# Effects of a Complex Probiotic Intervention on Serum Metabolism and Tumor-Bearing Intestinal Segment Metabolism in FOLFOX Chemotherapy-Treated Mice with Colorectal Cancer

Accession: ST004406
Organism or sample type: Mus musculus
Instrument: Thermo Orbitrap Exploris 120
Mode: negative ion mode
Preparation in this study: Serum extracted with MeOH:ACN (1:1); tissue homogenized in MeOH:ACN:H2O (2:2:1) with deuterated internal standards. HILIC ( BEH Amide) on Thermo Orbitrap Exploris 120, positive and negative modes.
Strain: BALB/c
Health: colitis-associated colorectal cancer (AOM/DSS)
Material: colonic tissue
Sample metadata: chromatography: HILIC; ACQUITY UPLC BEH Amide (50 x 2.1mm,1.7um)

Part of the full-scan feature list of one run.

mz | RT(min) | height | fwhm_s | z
393.226 | 0.62 | 3.2e5 | 6 | -
85.059 | 0.62 | 3.0e5 | 3 | -
87.614 | 0.62 | 2.8e5 | 3 | -
1116.742 | 0.62 | 2.8e5 | 3 | -
173.045 | 0.62 | 2.6e5 | 15 | -
197.013 | 0.62 | 1.9e5 | 5 | -
736.489 | 0.63 | 1.9e6 | 4 | 1
814.557 | 0.63 | 1.6e6 | 7 | 1
155.020 | 0.63 | 1.4e6 | 7 | -
533.286 | 0.63 | 1.3e6 | 6 | 1
493.291 | 0.63 | 1.1e6 | 5 | -
957.581 | 0.63 | 1.0e6 | 7 | 1
953.548 | 0.63 | 9.0e5 | 7 | 1
467.276 | 0.63 | 6.5e5 | 7 | -
535.302 | 0.63 | 6.5e5 | 7 | 1
82.057 | 0.63 | 6.1e5 | 4 | -
339.057 | 0.63 | 5.6e5 | 2 | -
696.494 | 0.63 | 5.3e5 | 4 | 1
202.090 | 0.63 | 5.3e5 | 5 | -
946.562 | 0.63 | 4.7e5 | 9 | 1
912.522 | 0.63 | 4.7e5 | 7 | -
480.279 | 0.63 | 4.1e5 | 13 | -
495.308 | 0.63 | 3.8e5 | 5 | -
979.566 | 0.63 | 3.4e5 | 7 | -
948.573 | 0.63 | 3.4e5 | 5 | -
1118.756 | 0.63 | 3.4e5 | 3 | 1
84.835 | 0.63 | 3.1e5 | 3 | -
300.038 | 0.63 | 2.9e5 | 9 | -
82.168 | 0.63 | 2.8e5 | 3 | -
189.112 | 0.63 | 2.5e5 | 6 | -
686.510 | 0.63 | 2.4e5 | 3 | -
93.845 | 0.63 | 2.1e5 | 5 | -
889.556 | 0.63 | 2.1e5 | 5 | -
355.247 | 0.63 | 2.1e5 | 6 | -
371.242 | 0.63 | 2.0e5 | 9 | -
472.245 | 0.63 | 1.7e5 | 9 | -
171.102 | 0.64 | 1.5e6 | 9 | -
90.731 | 0.64 | 1.0e6 | 6 | -
804.610 | 0.64 | 9.2e5 | 7 | 1
315.195 | 0.64 | 9.2e5 | 8 | 1
161.081 | 0.64 | 7.6e5 | 7 | -
672.495 | 0.64 | 7.0e5 | 7 | 1
90.842 | 0.64 | 4.9e5 | 6 | -
830.586 | 0.64 | 4.5e5 | 7 | 1
307.093 | 0.64 | 4.1e5 | 3 | -
90.955 | 0.64 | 3.8e5 | 7 | -
812.542 | 0.64 | 2.9e5 | 5 | -
936.521 | 0.64 | 2.7e5 | 11 | -
455.227 | 0.64 | 1.9e5 | 4 | -
329.232 | 0.65 | 1.6e6 | 8 | 1
929.549 | 0.65 | 9.1e5 | 8 | 1
802.551 | 0.65 | 3.7e5 | 6 | 1
105.979 | 0.65 | 3.6e5 | 9 | -
745.553 | 0.65 | 2.9e5 | 6 | -
891.572 | 0.65 | 2.5e5 | 8 | -
453.261 | 0.65 | 2.3e5 | 5 | -
397.258 | 0.65 | 2.1e5 | 13 | -
168.066 | 0.65 | 2.1e5 | 5 | -
365.195 | 0.65 | 1.8e5 | 9 | -
121.029 | 0.66 | 1.8e6 | 7 | -
225.006 | 0.66 | 8.0e5 | 5 | -
324.217 | 0.66 | 5.1e5 | 5 | -
822.566 | 0.66 | 4.7e5 | 11 | -
956.556 | 0.66 | 3.7e5 | 6 | -
916.554 | 0.66 | 3.5e5 | 7 | -
165.041 | 0.66 | 3.1e5 | 3 | -
387.193 | 0.66 | 3.0e5 | 14 | -
505.255 | 0.66 | 1.9e5 | 7 | -
149.968 | 0.66 | 1.8e5 | 3 | -
285.061 | 0.66 | 1.7e5 | 3 | -
91.066 | 0.66 | 1.7e5 | 4 | -
101.060 | 0.67 | 1.7e6 | 5 | -
383.242 | 0.67 | 9.1e5 | 5 | -
804.570 | 0.67 | 5.8e5 | 9 | 1
776.580 | 0.67 | 4.2e5 | 5 | -
125.060 | 0.67 | 3.2e5 | 3 | -
87.840 | 0.67 | 2.0e5 | 6 | -
159.102 | 0.68 | 1.5e6 | 6 | -
542.258 | 0.68 | 1.4e6 | 6 | 1
133.050 | 0.68 | 1.1e6 | 8 | -
287.087 | 0.68 | 9.3e5 | 4 | -
290.061 | 0.68 | 7.9e5 | 4 | -
119.036 | 0.68 | 6.9e5 | 3 | -
97.040 | 0.68 | 2.4e5 | 25 | -
392.177 | 0.68 | 2.1e5 | 3 | -
819.548 | 0.70 | 1.8e6 | 12 | 1
716.519 | 0.70 | 1.4e6 | 7 | 1
131.071 | 0.70 | 1.3e6 | 8 | -
152.986 | 0.70 | 1.1e6 | 5 | -
821.561 | 0.70 | 1.0e6 | 11 | -
239.128 | 0.70 | 7.7e5 | 7 | -
931.570 | 0.70 | 7.6e5 | 11 | -
744.549 | 0.70 | 7.0e5 | 7 | -
157.086 | 0.70 | 5.9e5 | 8 | -
525.232 | 0.70 | 5.5e5 | 9 | 1
778.556 | 0.70 | 5.2e5 | 7 | 1
712.489 | 0.70 | 4.6e5 | 7 | 1
543.240 | 0.70 | 4.5e5 | 8 | -
933.584 | 0.70 | 4.4e5 | 11 | -
179.034 | 0.70 | 4.4e5 | 10 | -
795.546 | 0.70 | 3.9e5 | 9 | 1
906.539 | 0.70 | 3.6e5 | 9 | -
131.993 | 0.70 | 2.8e5 | 17 | -
163.112 | 0.70 | 2.2e5 | 4 | -
157.050 | 0.70 | 2.1e5 | 4 | -
269.102 | 0.70 | 2.0e5 | 8 | -
277.019 | 0.70 | 2.0e5 | 10 | -
219.174 | 0.70 | 1.9e5 | 25 | -
674.508 | 0.70 | 1.9e5 | 5 | -
350.144 | 0.70 | 1.8e5 | 4 | -
175.984 | 0.70 | 1.6e5 | 12 | -
389.268 | 0.71 | 1.6e6 | 3 | 1
225.112 | 0.71 | 1.2e6 | 5 | -
191.001 | 0.71 | 6.8e5 | 7 | -
793.533 | 0.71 | 6.6e5 | 9 | 1
472.290 | 0.71 | 5.7e5 | 8 | 1
315.082 | 0.71 | 5.5e5 | 3 | -
381.124 | 0.71 | 5.4e5 | 5 | -
905.549 | 0.71 | 5.2e5 | 7 | -
294.045 | 0.71 | 4.7e5 | 7 | -
449.289 | 0.71 | 4.3e5 | 3 | -
688.490 | 0.71 | 3.8e5 | 7 | 1
415.178 | 0.71 | 3.6e5 | 7 | -
439.231 | 0.71 | 3.6e5 | 3 | -
318.129 | 0.71 | 2.9e5 | 3 | -
304.102 | 0.71 | 2.6e5 | 6 | -
487.341 | 0.71 | 2.5e5 | 3 | -
667.319 | 0.71 | 2.5e5 | 7 | -
457.330 | 0.71 | 2.2e5 | 4 | -
287.221 | 0.71 | 2.2e5 | 3 | -
257.174 | 0.71 | 2.0e5 | 3 | -
330.250 | 0.71 | 1.7e5 | 7 | -
392.227 | 0.71 | 1.6e5 | 5 | -
280.066 | 0.71 | 1.5e5 | 9 | -
367.098 | 0.72 | 1.5e6 | 19 | -
479.276 | 0.72 | 1.3e6 | 14 | -
209.012 | 0.72 | 1.2e6 | 11 | 1
293.050 | 0.72 | 7.3e5 | 7 | -
187.133 | 0.72 | 6.5e5 | 7 | -
75.008 | 0.72 | 5.6e5 | 29 | -
325.183 | 0.72 | 5.3e5 | 24 | -
846.574 | 0.72 | 5.2e5 | 7 | -
392.118 | 0.72 | 4.3e5 | 3 | -
260.040 | 0.72 | 3.5e5 | 8 | -
279.079 | 0.72 | 3.4e5 | 5 | -
365.069 | 0.72 | 3.1e5 | 7 | -
311.167 | 0.72 | 2.8e5 | 25 | -
518.274 | 0.72 | 2.4e5 | 9 | -
700.329 | 0.72 | 2.3e5 | 3 | -
907.566 | 0.72 | 2.0e5 | 7 | -
161.045 | 0.72 | 1.7e5 | 21 | -
306.082 | 0.72 | 1.7e5 | 7 | -
135.045 | 0.73 | 9.4e5 | 5 | -
844.564 | 0.73 | 6.6e5 | 8 | -
494.271 | 0.73 | 5.4e5 | 10 | 1
446.274 | 0.73 | 4.0e5 | 8 | -
765.547 | 0.73 | 3.7e5 | 4 | -
128.035 | 0.73 | 3.5e5 | 23 | -
267.159 | 0.73 | 2.6e5 | 4 | -
295.030 | 0.73 | 2.4e5 | 13 | -
114.936 | 0.73 | 2.2e5 | 15 | -
923.591 | 0.73 | 2.1e5 | 7 | -
898.576 | 0.73 | 2.1e5 | 7 | -
484.216 | 0.73 | 1.8e5 | 7 | -
120.979 | 0.73 | 1.7e5 | 21 | -
471.258 | 0.73 | 1.7e5 | 15 | -
74.024 | 0.73 | 1.6e5 | 21 | -
91.055 | 0.74 | 1.4e6 | 5 | -
118.014 | 0.74 | 1.3e6 | 19 | -
947.597 | 0.74 | 7.7e5 | 9 | 1
296.991 | 0.74 | 3.2e5 | 13 | -
320.097 | 0.74 | 3.2e5 | 9 | -
416.154 | 0.74 | 2.3e5 | 6 | -
904.556 | 0.74 | 2.2e5 | 10 | -
122.981 | 0.74 | 2.0e5 | 9 | -
990.590 | 0.74 | 2.0e5 | 11 | -
94.029 | 0.74 | 1.8e5 | 23 | -
455.263 | 0.74 | 1.7e5 | 9 | -
354.081 | 0.74 | 1.6e5 | 10 | -
338.053 | 0.74 | 1.6e5 | 8 | -
497.287 | 0.75 | 1.3e6 | 21 | 1
172.024 | 0.75 | 7.7e5 | 9 | -
433.217 | 0.75 | 6.9e5 | 4 | -
930.574 | 0.75 | 6.7e5 | 9 | -
326.087 | 0.75 | 4.1e5 | 5 | -
949.611 | 0.75 | 3.9e5 | 9 | 1
470.275 | 0.75 | 3.6e5 | 9 | -
416.192 | 0.75 | 3.5e5 | 3 | -
243.123 | 0.75 | 2.8e5 | 4 | -
363.049 | 0.75 | 2.7e5 | 4 | -
113.991 | 0.75 | 2.4e5 | 15 | -
921.579 | 0.75 | 2.1e5 | 9 | 1
872.596 | 0.75 | 1.6e5 | 3 | -
250.056 | 0.76 | 1.1e6 | 16 | -
183.015 | 0.76 | 8.2e5 | 17 | -
83.013 | 0.76 | 8.1e5 | 21 | -
249.062 | 0.76 | 7.6e5 | 6 | -
262.027 | 0.76 | 6.9e5 | 7 | -
351.055 | 0.76 | 6.8e5 | 7 | -
162.040 | 0.76 | 5.3e5 | 14 | -
